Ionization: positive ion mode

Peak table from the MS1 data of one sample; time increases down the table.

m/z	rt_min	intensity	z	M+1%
143.962	18.05	7.1e1	-	-
125.964	18.05	3.3e1	-	-
297.886	18.06	5.3e1	-	-
244.869	18.06	5.3e1	-	-
156.972	18.08	5.6e1	-	-
126.968	18.09	4.2e1	-	-
140.957	18.09	3.8e1	-	-
254.861	18.11	3.5e1	-	-
263.870	18.14	4.3e1	-	-
117.937	18.15	3.1e1	-	-
259.892	18.20	3.8e1	-	-
363.792	18.23	4.1e1	-	-
145.932	18.29	4.5e1	-	-
287.889	18.30	5.6e1	-	-
117.936	18.31	3.9e1	-	-
135.948	18.42	3.3e1	-	-
246.865	18.47	5.2e1	-	-
145.931	18.49	4.6e1	-	-
107.955	18.51	3.4e1	-	-
159.968	18.54	3.8e1	-	-
145.936	18.56	5.7e1	-	-
158.003	18.59	3.9e1	-	-
246.863	18.67	4.6e1	-	-
139.964	18.71	3.4e1	-	-
182.975	18.72	3.7e1	-	-
145.932	18.74	4.8e1	-	-
139.970	18.77	3.4e1	-	-
146.939	18.83	6.1e1	-	-
145.958	18.87	3.2e1	-	-
145.934	18.88	5.5e1	-	-
145.930	18.94	5.6e1	-	-
145.935	19.11	6.8e1	-	-
143.961	19.11	5.4e1	-	-
142.965	19.12	3.0e1	-	-
163.942	19.15	3.3e1	-	-
106.993	19.16	3.3e1	-	-
128.952	19.20	4.3e1	-	-
186.957	19.26	3.9e1	-	-
128.949	19.37	4.6e1	-	-
145.936	19.40	6.2e1	-	-
